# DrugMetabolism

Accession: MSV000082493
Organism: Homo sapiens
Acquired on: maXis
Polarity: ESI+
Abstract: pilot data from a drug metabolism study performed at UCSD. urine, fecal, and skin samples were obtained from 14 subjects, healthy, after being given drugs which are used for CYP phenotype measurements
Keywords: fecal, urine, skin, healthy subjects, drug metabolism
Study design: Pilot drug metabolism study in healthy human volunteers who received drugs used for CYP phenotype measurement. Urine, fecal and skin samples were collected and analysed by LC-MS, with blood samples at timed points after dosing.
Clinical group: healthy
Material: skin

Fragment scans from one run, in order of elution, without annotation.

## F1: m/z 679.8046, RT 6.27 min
MID (5-20%): 81.0244 / 99.0740 / 117.0872 / 157.1185 / 175.1322 / 186.1236 / 228.8141 / 233.1752 / 247.8292 / 267.1718 / 273.1854 / 313.2007 / 325.2152 / 338.0995 / 371.2415 / 380.2447 / 409.2654 / 409.7706 / 429.2808 / 438.2838 / 438.7896 / 447.2927 / 467.8123 / 496.3250
HIGH (20-100%): 337.1039 / 365.1351 / 366.1393 / 467.3116

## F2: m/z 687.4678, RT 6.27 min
LOW (0-5%): 303.1800 / 305.8830 / 380.2516 / 447.2881 / 496.3391 / 564.3719 / 679.4547 / 681.1562
MID (5-20%): 87.0386 / 99.0777 / 115.0688 / 157.1197 / 176.1320 / 186.1227 / 195.1476 / 233.1752 / 267.1772 / 291.2183 / 465.3457 / 541.3956 / 621.4136 / 683.4816 / 685.7733
HIGH (20-100%): 108.0802 / 117.0863 / 175.1321 / 685.4384 / 687.4703

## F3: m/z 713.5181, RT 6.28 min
LOW (0-5%): 87.0419 / 117.0799 / 124.0943 / 157.1240 / 175.1324 / 216.1660 / 229.1150 / 234.1877 / 293.2052 / 317.8935 / 423.2575 / 433.2107 / 447.2900 / 505.3469 / 567.4609 / 568.4515 / 670.5874 / 671.3451 / 675.5547 / 694.6750 / 696.5162 / 698.4434 / 710.5757 / 711.3588 / 711.4304
MID (5-20%): 711.5175 / 711.5665
HIGH (20-100%): 713.5166

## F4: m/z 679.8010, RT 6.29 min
MID (5-20%): 101.0916 / 117.0893 / 157.1051 / 157.1188 / 175.1291 / 186.1202 / 228.8154 / 233.1754 / 267.1712 / 273.1805 / 338.1092 / 380.2405 / 389.2532 / 409.2643 / 409.7706 / 438.2874 / 447.2931 / 487.3236 / 496.3211 / 505.3400 / 525.3511 / 525.8517 / 583.3950 / 603.4033 / 613.4301
HIGH (20-100%): 337.0999 / 365.1381 / 366.1421

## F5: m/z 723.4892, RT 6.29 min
LOW (0-5%): 241.0932 / 371.2542 / 383.1540 / 440.2092
MID (5-20%): 99.0762 / 101.0911 / 117.0869 / 157.1218 / 175.1286 / 233.1751 / 327.0724 / 495.2646 / 496.2767 / 553.3324 / 609.3898 / 665.4649 / 686.4371 / 719.4138 / 721.4876 / 723.4926
HIGH (20-100%): 439.2029 / 551.3297 / 552.3326 / 607.3911 / 608.3943 / 663.4554 / 664.4580 / 685.4335

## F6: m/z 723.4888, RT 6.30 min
LOW (0-5%): 117.0867 / 175.1323 / 327.0786 / 440.2157
MID (5-20%): 115.0691 / 383.1385 / 439.2028 / 495.2643 / 552.3328 / 609.4001 / 665.4565 / 685.4363
HIGH (20-100%): 551.3262 / 607.3901 / 608.3985 / 663.4533 / 664.4618

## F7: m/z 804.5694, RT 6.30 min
HIGH (20-100%): 99.0748 / 101.0907 / 108.0815 / 115.0706 / 117.0846 / 137.1006 / 157.1026 / 157.1195 / 166.1278 / 175.1299 / 185.1129 / 186.1210 / 215.1436 / 233.1763 / 244.1647 / 273.1833 / 291.2182 / 302.2090 / 302.7153 / 331.2258 / 389.2492 / 445.2729 / 447.2937 / 563.3680 / 679.4614 / 680.4514 / 737.5073 / 801.0390

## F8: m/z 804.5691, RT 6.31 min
MID (5-20%): 204.1534 / 291.2171 / 564.3785
HIGH (20-100%): 99.0744 / 115.0689 / 117.0863 / 157.0986 / 157.1198 / 175.1293 / 185.1131 / 186.1227 / 215.1410 / 233.1746 / 244.1656 / 273.1856 / 293.2015 / 302.2078 / 331.2266 / 360.2511 / 389.2518 / 447.2991 / 505.3350 / 563.3718 / 621.4203 / 679.4553 / 737.4971 / 801.0386 / 804.5749

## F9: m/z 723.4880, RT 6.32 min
LOW (0-5%): 117.0852 / 383.1375 / 686.4421
MID (5-20%): 439.2025 / 496.2701 / 552.3286 / 608.3951 / 665.4624 / 685.4388
HIGH (20-100%): 495.2696 / 551.3283 / 607.3909 / 663.4563 / 664.4579

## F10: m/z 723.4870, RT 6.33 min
LOW (0-5%): 383.1425 / 609.3948 / 686.4424
MID (5-20%): 439.2031 / 496.2689 / 552.3369 / 608.3952 / 665.4621 / 685.4345
HIGH (20-100%): 495.2663 / 551.3278 / 607.3921 / 663.4535 / 664.4578

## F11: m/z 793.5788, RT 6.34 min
MID (5-20%): 87.0374 / 157.1188 / 159.1341 / 173.1165 / 176.1343 / 224.1682 / 291.7176 / 292.2221 / 320.2371 / 320.7371 / 349.2607 / 407.2989 / 425.3073 / 483.3499 / 657.4813
HIGH (20-100%): 99.0755 / 101.0907 / 108.0809 / 115.0703 / 117.0861 / 137.1030 / 166.1261 / 175.1301 / 195.1475 / 204.1505 / 233.1741 / 262.1979 / 291.2172

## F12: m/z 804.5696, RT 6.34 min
HIGH (20-100%): 81.0243 / 99.0752 / 101.0899 / 117.0865 / 157.1196 / 175.1308 / 186.1216 / 206.1364 / 215.1432 / 233.1750 / 244.1638 / 273.1856 / 291.2159 / 302.2060 / 331.2284 / 360.2534 / 387.2354 / 389.2555 / 447.2930 / 505.3355 / 563.3769 / 621.4146 / 679.4584 / 737.5004 / 795.5438 / 800.5328 / 801.0331 / 801.5386

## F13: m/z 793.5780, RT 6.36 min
MID (5-20%): 87.0373 / 173.1187 / 176.1346 / 195.1463 / 215.1613 / 234.1756 / 271.1996 / 349.2605 / 367.2662 / 407.3024 / 425.3123 / 483.3546 / 541.3946 / 599.4365
HIGH (20-100%): 99.0737 / 101.0902 / 108.0813 / 115.0709 / 117.0865 / 137.1024 / 157.1187 / 166.1243 / 175.1306 / 204.1500 / 233.1729 / 262.1945 / 291.2157 / 320.2384

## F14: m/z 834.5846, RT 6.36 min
HIGH (20-100%): 101.0912 / 115.0729 / 117.0874 / 157.0986 / 157.1171 / 173.0754 / 175.1295 / 186.1218 / 215.1438 / 233.1738 / 243.1537 / 244.1664 / 273.1859 / 302.2073 / 302.7146 / 331.2271 / 331.7301 / 360.2477 / 389.2713 / 447.2914 / 505.3347 / 563.3779 / 621.4197 / 679.4628 / 680.4738 / 737.5082 / 804.5742 / 805.5720

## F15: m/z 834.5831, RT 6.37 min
HIGH (20-100%): 99.0760 / 101.0906 / 115.0732 / 117.0872 / 157.1158 / 173.0770 / 175.1302 / 186.1219 / 215.1436 / 233.1726 / 244.1647 / 273.1860 / 291.2197 / 302.2071 / 302.7080 / 331.2260 / 331.7320 / 360.2478 / 389.2654 / 418.2903 / 447.3003 / 505.3440 / 563.3779 / 621.4285 / 679.4724 / 737.5065 / 795.5470 / 804.5682

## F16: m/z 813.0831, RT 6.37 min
MID (5-20%): 99.0757 / 101.0936 / 117.0855 / 157.1002 / 157.1171 / 215.1408 / 233.1717 / 273.1864 / 291.2129 / 302.7127 / 389.2532 / 505.3303 / 561.3641 / 563.3776 / 621.4223 / 622.4317 / 634.5811 / 652.5928 / 679.4556 / 737.5109 / 795.5484 / 796.5399 / 804.5657 / 805.0632
HIGH (20-100%): 175.1283 / 186.1225 / 447.2918 / 813.0850

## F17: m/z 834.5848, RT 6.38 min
HIGH (20-100%): 101.0897 / 115.0707 / 117.0862 / 159.1343 / 173.0754 / 175.1310 / 186.1226 / 206.1365 / 215.1443 / 233.1769 / 243.1592 / 244.1667 / 273.1862 / 302.2064 / 302.7057 / 331.2263 / 360.2495 / 360.7508 / 389.2679 / 447.2953 / 505.3394 / 563.3762 / 679.4686 / 737.4891 / 795.5411 / 804.5629 / 805.0745 / 805.5746

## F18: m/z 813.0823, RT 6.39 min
MID (5-20%): 101.0903 / 215.1618 / 273.1838 / 302.2088 / 331.2107 / 360.2462 / 365.1308 / 389.2560 / 447.2974 / 447.8098 / 505.3393 / 652.5906 / 653.6046 / 679.4692 / 738.5067 / 805.5674
HIGH (20-100%): 87.0375 / 99.0763 / 108.0812 / 115.0678 / 117.0859 / 157.0969 / 186.1236 / 233.1778 / 244.1635 / 563.3722 / 621.4221 / 813.0863

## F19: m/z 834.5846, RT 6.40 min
HIGH (20-100%): 81.0251 / 101.0912 / 117.0884 / 157.0994 / 157.1193 / 173.0754 / 175.1300 / 186.1221 / 215.1427 / 233.1689 / 244.1644 / 273.1844 / 302.2085 / 331.2300 / 331.7336 / 360.2475 / 360.7450 / 389.2609 / 447.3031 / 503.3124 / 505.3367 / 563.3798 / 621.4163 / 622.4363 / 679.4556 / 737.4962 / 795.5487 / 805.0787

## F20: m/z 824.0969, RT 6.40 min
HIGH (20-100%): 99.0744 / 100.0797 / 101.0908 / 108.0801 / 115.0725 / 117.0880 / 137.1031 / 157.1187 / 159.1349 / 166.1260 / 173.1508 / 175.1291 / 204.1497 / 231.1576 / 233.1734 / 262.1947 / 263.1969 / 291.2185 / 349.2738 / 356.0684 / 357.0695 / 371.0988 / 373.0890 / 389.2472 / 416.3063 / 425.3099 / 822.2205 / 822.5626

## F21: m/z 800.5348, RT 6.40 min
MID (5-20%): 99.0753 / 101.0897 / 115.0712 / 156.0951 / 157.1013 / 157.1158 / 159.1351 / 302.2123 / 331.2260 / 390.2584 / 447.2962 / 563.3787 / 679.4700 / 738.5038 / 795.5477 / 798.5535
HIGH (20-100%): 117.0848 / 175.1292 / 186.1208 / 215.1436 / 233.1745 / 244.1649 / 273.1890 / 389.2546 / 505.3335 / 621.4188 / 737.5031 / 800.5359

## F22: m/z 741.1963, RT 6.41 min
MID (5-20%): 149.0383 / 240.0887 / 281.0504 / 282.0546 / 285.0085 / 295.1059 / 301.0621 / 326.9669 / 344.9717 / 356.0696 / 360.0321 / 361.0129 / 416.0370 / 430.0879 / 431.0824 / 433.3003 / 504.1104
HIGH (20-100%): 167.0520 / 225.0422 / 239.0945 / 299.0607 / 300.0626 / 355.0672 / 359.0267 / 415.0350 / 429.0898 / 503.1053 / 505.1096

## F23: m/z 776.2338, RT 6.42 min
MID (5-20%): 99.0736 / 101.0903 / 195.1490 / 204.1502 / 281.0484 / 291.2141 / 356.0717 / 357.0621 / 429.0898 / 430.0891 / 772.6400 / 773.5764 / 774.5772
HIGH (20-100%): 108.0805 / 117.0867 / 175.1305 / 223.0665 / 297.0796 / 299.0547 / 355.0701 / 359.0313 / 371.1033 / 372.1042 / 431.0856 / 445.1227 / 446.1199 / 503.1089 / 772.5540

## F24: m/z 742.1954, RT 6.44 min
MID (5-20%): 225.0395 / 240.0993 / 281.0483 / 285.0080 / 300.0603 / 361.0234 / 415.0350 / 416.0395 / 417.0354 / 430.0900 / 563.5187 / 687.1347 / 739.5970
HIGH (20-100%): 175.1268 / 204.1510 / 233.1751 / 239.0951 / 262.2526 / 299.0598 / 359.0275 / 429.0859 / 503.1119 / 504.1121 / 505.0960 / 544.5015 / 545.5022 / 562.5214 / 724.5732

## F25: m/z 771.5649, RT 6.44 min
LOW (0-5%): 133.0905 / 139.0776 / 193.1576 / 233.1736 / 241.0737 / 281.8558 / 283.2564 / 331.2628 / 344.9745 / 435.2581 / 621.4265 / 625.4949 / 767.5969 / 768.6469 / 768.8638
MID (5-20%): 109.0716 / 175.1292 / 295.2310 / 341.2559 / 355.2343 / 371.0998 / 401.2050 / 503.3726 / 663.4532 / 699.4765 / 768.5181 / 769.5338
HIGH (20-100%): 771.5579

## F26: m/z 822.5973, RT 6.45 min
MID (5-20%): 99.0751 / 115.1094 / 159.1345 / 166.1229 / 176.1317 / 204.1490 / 262.1939 / 299.0611 / 320.2299 / 355.0683 / 367.2669 / 371.0996 / 407.3081 / 425.3196 / 465.3441 / 599.4336
HIGH (20-100%): 87.0375 / 101.0903 / 108.0816 / 115.0711 / 117.0874 / 137.1025 / 157.1202 / 175.1308 / 195.1496 / 233.1729 / 291.2120 / 349.2555

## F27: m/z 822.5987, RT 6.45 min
MID (5-20%): 87.0370 / 101.0870 / 157.1196 / 159.1370 / 173.1192 / 173.1510 / 195.1475 / 215.1627 / 217.1768 / 320.2429 / 367.2794 / 425.3055 / 483.3582 / 657.4717 / 820.5632
HIGH (20-100%): 99.0765 / 108.0822 / 115.0736 / 115.1071 / 117.0858 / 137.1039 / 166.1235 / 175.1286 / 204.1505 / 233.1725 / 262.1925 / 291.2162 / 349.2518

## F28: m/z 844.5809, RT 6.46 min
LOW (0-5%): 87.0389 / 175.1290 / 186.1254 / 206.1360 / 215.1414 / 233.1656 / 251.1917 / 317.2132 / 422.9880 / 563.3281 / 577.4558 / 621.4135 / 679.4658 / 737.4901 / 791.1317 / 795.5560 / 841.0889 / 841.5297 / 841.9073 / 841.9710 / 842.0452 / 842.1188 / 842.9186
MID (5-20%): 273.1864 / 841.6027 / 842.2445 / 842.5884
HIGH (20-100%): 844.5834

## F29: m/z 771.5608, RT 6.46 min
MID (5-20%): 111.0602 / 115.0990 / 117.0873 / 137.0871 / 151.0752 / 157.1183 / 175.1254 / 194.9804 / 200.1160 / 251.1812 / 255.1429 / 317.8878 / 323.1859 / 339.7527 / 387.2884 / 564.3818 / 607.4465 / 744.5081 / 767.6058 / 768.4426 / 768.5221 / 768.6197 / 768.9846 / 769.0542 / 769.5348 / 769.6871
HIGH (20-100%): 769.6138 / 771.5596

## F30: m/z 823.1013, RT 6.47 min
MID (5-20%): 101.0902 / 137.1019 / 173.1523 / 231.1594 / 234.1782 / 271.1986 / 291.7196 / 320.2403 / 367.2706 / 407.3062 / 425.3146 / 483.3522 / 523.3858 / 541.3894 / 657.4784
HIGH (20-100%): 99.0758 / 108.0801 / 115.0703 / 117.0865 / 157.1177 / 166.1254 / 175.1292 / 195.1476 / 204.1532 / 233.1739 / 262.1959 / 291.2147 / 349.2590

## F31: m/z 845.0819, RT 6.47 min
LOW (0-5%): 115.0695 / 117.0860 / 157.0974 / 175.1326 / 186.1209 / 233.1726 / 302.2045 / 317.8929 / 389.2513 / 446.2874 / 447.2878 / 563.3810 / 641.9489 / 679.4655 / 738.5057 / 827.2426 / 842.2446 / 843.0643 / 843.1151
MID (5-20%): 841.5985 / 841.9141 / 842.1022 / 842.5971
HIGH (20-100%): 843.5774 / 845.0826

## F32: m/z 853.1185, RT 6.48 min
MID (5-20%): 159.1317 / 166.1263 / 285.2323 / 291.7234 / 367.2679 / 483.3643 / 495.8201 / 523.3817 / 525.3512 / 632.4346 / 719.5013 / 850.5765
HIGH (20-100%): 87.0375 / 99.0736 / 101.0911 / 117.0850 / 137.1035 / 157.1182 / 175.1307 / 204.1548 / 233.1725 / 262.1933 / 291.2188 / 320.2392 / 349.2562 / 407.3016 / 425.3101 / 851.0609

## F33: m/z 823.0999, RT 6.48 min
MID (5-20%): 87.0385 / 173.1517 / 195.1475 / 224.1697 / 231.1576 / 291.7179 / 349.2589 / 367.2717 / 407.3004 / 425.3072 / 465.3399 / 483.3561 / 523.3887 / 599.4352
HIGH (20-100%): 99.0746 / 101.0899 / 108.0809 / 115.0706 / 117.0868 / 137.1041 / 157.1189 / 166.1239 / 175.1305 / 204.1522 / 233.1737 / 262.1953 / 291.2155 / 320.2354

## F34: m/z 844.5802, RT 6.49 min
LOW (0-5%): 101.0945 / 115.0712 / 117.0874 / 157.1210 / 215.1392 / 224.1653 / 233.1740 / 272.1737 / 331.2285 / 389.2498 / 429.2821 / 447.2937 / 505.3416 / 563.3766 / 621.4161 / 622.4124 / 677.4484 / 679.4598 / 680.4668 / 738.4974 / 795.5417 / 841.0871 / 841.9211 / 842.2513
MID (5-20%): 841.5795 / 842.1033 / 842.6014
HIGH (20-100%): 844.5804

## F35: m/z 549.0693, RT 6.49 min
MID (5-20%): 87.0367 / 101.0763 / 117.9591 / 118.0906 / 136.8443 / 145.1003 / 157.1221 / 159.1030 / 165.0867 / 166.1264 / 193.0217 / 215.0170 / 233.1104 / 249.1487 / 291.2119 / 298.3475 / 359.1790 / 381.1104 / 425.3017 / 444.2668 / 502.0697 / 547.4341
HIGH (20-100%): 99.0753 / 108.0805 / 117.0869 / 137.1000 / 175.1317 / 233.1727

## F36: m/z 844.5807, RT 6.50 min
LOW (0-5%): 81.0251 / 115.0683 / 117.0902 / 157.1183 / 166.1246 / 175.1254 / 186.1237 / 215.1424 / 233.1752 / 244.1669 / 302.2083 / 331.2274 / 389.2478 / 447.3038 / 503.3196 / 505.3326 / 621.4265 / 622.4465 / 679.4575 / 737.5013 / 795.5490 / 840.6673 / 841.0905 / 841.5870 / 842.2379
MID (5-20%): 842.1122 / 842.6053
HIGH (20-100%): 844.5810

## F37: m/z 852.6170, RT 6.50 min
MID (5-20%): 115.0687 / 159.1349 / 166.1227 / 204.1542 / 215.1616 / 234.1763 / 273.1899 / 291.7150 / 320.7379 / 367.2741 / 378.2812 / 407.3043 / 416.3034 / 541.3987 / 822.6174 / 823.0865 / 850.5706
HIGH (20-100%): 117.0860 / 137.1011 / 157.1196 / 175.1318 / 233.1706 / 262.1954 / 291.2106 / 309.2262 / 320.2377 / 349.2635 / 851.0693

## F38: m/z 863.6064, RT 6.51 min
HIGH (20-100%): 99.0749 / 101.0910 / 115.0704 / 117.0861 / 175.1321 / 186.1216 / 214.1334 / 215.1455 / 233.1733 / 244.1648 / 273.1862 / 302.2071 / 302.7112 / 331.2285 / 331.7322 / 360.2510 / 360.7500 / 369.2577 / 389.2680 / 418.2917 / 447.2955 / 505.3387 / 563.3757 / 621.4165 / 679.4620 / 833.5893 / 834.1008 / 834.5905

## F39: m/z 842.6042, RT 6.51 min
MID (5-20%): 166.1234 / 361.2614 / 389.2578 / 619.3898
HIGH (20-100%): 99.0725 / 115.0676 / 117.0866 / 173.1139 / 175.1307 / 215.1435 / 233.1715 / 244.1621 / 273.1891 / 302.2120 / 349.2605 / 360.7525 / 447.2913 / 505.3344 / 563.3820 / 621.4159 / 679.4518 / 737.4977 / 795.5427 / 833.5870 / 839.6734 / 840.6565 / 841.0942 / 842.6056

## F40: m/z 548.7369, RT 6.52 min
MID (5-20%): 87.0415 / 115.0702 / 118.0910 / 133.0822 / 135.1040 / 147.1122 / 157.1194 / 166.1240 / 166.1451 / 204.1497 / 224.1654 / 226.1327 / 291.2160 / 305.1333 / 309.2311 / 337.1093 / 368.2704 / 425.3262 / 545.4012 / 545.4409 / 546.3683 / 546.4391
HIGH (20-100%): 99.0751 / 108.0795 / 117.0859 / 137.1035 / 175.1292 / 233.1754

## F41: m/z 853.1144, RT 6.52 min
MID (5-20%): 158.1252 / 159.1367 / 166.1230 / 176.1342 / 224.1700 / 291.7179 / 387.2864 / 407.3050 / 425.3175 / 465.3495 / 599.4393 / 657.4753 / 850.5497
HIGH (20-100%): 87.0382 / 115.0687 / 117.0859 / 137.1026 / 157.1191 / 175.1304 / 195.1482 / 204.1532 / 233.1752 / 262.1935 / 291.2171 / 320.2385 / 349.2604 / 358.2599 / 367.2689

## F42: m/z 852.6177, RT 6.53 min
MID (5-20%): 87.0401 / 99.0760 / 173.1516 / 176.1324 / 215.1618 / 271.2001 / 291.7151 / 309.2264 / 329.2407 / 367.2657 / 378.2798 / 378.7827 / 581.4238 / 600.4485 / 851.0630
HIGH (20-100%): 101.0899 / 108.0823 / 115.0696 / 117.0865 / 137.1029 / 157.1157 / 175.1313 / 204.1500 / 224.1656 / 233.1724 / 262.1954 / 291.2173 / 349.2560

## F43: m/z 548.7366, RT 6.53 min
MID (5-20%): 91.0500 / 101.0875 / 116.0733 / 157.1054 / 166.1246 / 167.1293 / 173.1128 / 173.1321 / 176.1339 / 199.1686 / 204.1585 / 234.1681 / 291.2189 / 309.2094 / 337.1044 / 367.2646 / 392.0363 / 425.3015 / 483.3356 / 545.4298
HIGH (20-100%): 87.0372 / 99.0766 / 108.0801 / 115.0685 / 117.0867 / 137.1010 / 175.1306 / 233.1759

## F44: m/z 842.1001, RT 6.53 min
MID (5-20%): 99.0765 / 101.0895 / 108.0793 / 137.1004 / 186.1223 / 215.1639 / 233.1781 / 291.2171 / 302.2101 / 331.2123 / 418.2865 / 563.3604 / 564.3816 / 622.4385 / 679.4628 / 737.5116 / 795.5476 / 833.5964 / 839.1010
HIGH (20-100%): 117.0882 / 175.1311 / 273.1862 / 389.2455 / 447.2923 / 505.3378 / 621.4191 / 839.6442 / 842.1039

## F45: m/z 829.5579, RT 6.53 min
MID (5-20%): 81.0238 / 99.0746 / 115.0712 / 331.2318 / 360.2525 / 389.2513 / 506.3364 / 561.3586 / 564.3771 / 680.4623
HIGH (20-100%): 101.0915 / 117.0856 / 157.1032 / 175.1317 / 186.1217 / 215.1440 / 233.1741 / 244.1671 / 273.1860 / 302.2087 / 447.2937 / 505.3394 / 563.3757 / 621.4155 / 679.4622 / 737.5015 / 795.5488 / 829.5551

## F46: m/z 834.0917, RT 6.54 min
MID (5-20%): 87.0376 / 291.2171 / 622.4207 / 680.4625
HIGH (20-100%): 99.0744 / 101.0895 / 117.0864 / 157.1002 / 157.1195 / 175.1294 / 186.1211 / 215.1433 / 233.1723 / 244.1646 / 273.1862 / 302.2078 / 331.2289 / 360.2499 / 389.2547 / 447.2950 / 505.3369 / 563.3770 / 621.4171 / 679.4600 / 737.5065 / 795.5414 / 830.0580 / 830.5641

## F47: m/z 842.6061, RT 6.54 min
MID (5-20%): 157.1162 / 166.1243 / 234.1766 / 273.1919 / 291.2170 / 360.2508 / 389.2494 / 447.2906 / 677.4481 / 737.5037 / 795.5342 / 834.0875 / 840.6221
HIGH (20-100%): 99.0755 / 117.0869 / 175.1281 / 186.1215 / 215.1434 / 233.1722 / 244.1659 / 331.2242 / 505.3326 / 563.3760 / 621.4142 / 679.4584 / 839.6464 / 841.1025 / 842.6015

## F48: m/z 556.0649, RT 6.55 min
MID (5-20%): 87.0374 / 97.0604 / 157.1222 / 177.1128 / 195.8051 / 196.1373 / 203.0717 / 235.1537 / 255.1590 / 259.8478 / 263.2541 / 279.8699 / 360.2445 / 483.3679 / 505.3407 / 537.4957 / 552.6415
HIGH (20-100%): 99.0763 / 108.0809 / 115.0669 / 117.0865 / 137.1028 / 175.1338 / 195.1462 / 215.1497 / 233.1714 / 389.2547 / 447.2879

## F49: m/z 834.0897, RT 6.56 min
HIGH (20-100%): 81.0244 / 99.0737 / 101.0910 / 115.0703 / 117.0860 / 157.1000 / 157.1184 / 175.1300 / 186.1221 / 206.1391 / 215.1438 / 233.1744 / 244.1639 / 273.1865 / 302.2069 / 302.7084 / 331.2278 / 360.2515 / 389.2608 / 447.2956 / 505.3377 / 563.3782 / 621.4219 / 679.4564 / 737.5008 / 795.5466 / 830.0557 / 830.5635

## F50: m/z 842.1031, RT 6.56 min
MID (5-20%): 99.0746 / 108.0805 / 115.0737 / 137.1041 / 157.1188 / 159.1371 / 166.1238 / 302.2126 / 331.2339 / 445.2799 / 447.2861 / 561.3710 / 563.3820 / 564.3918 / 679.4639 / 737.5112 / 796.5427
HIGH (20-100%): 117.0875 / 175.1300 / 233.1710 / 244.1672 / 291.2109 / 389.2467 / 505.3366 / 621.4200 / 839.6281 / 839.6611 / 842.1000

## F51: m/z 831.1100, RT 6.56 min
HIGH (20-100%): 99.0760 / 101.0907 / 115.0707 / 117.0871 / 157.0990 / 157.1202 / 159.1344 / 175.1301 / 186.1213 / 215.1426 / 233.1738 / 235.1603 / 244.1645 / 273.1863 / 302.2069 / 331.2113 / 331.2321 / 389.2513 / 447.2940 / 505.3337 / 563.3771 / 621.4121 / 622.4246 / 679.4608 / 737.4983 / 738.5092 / 795.5419 / 829.5566
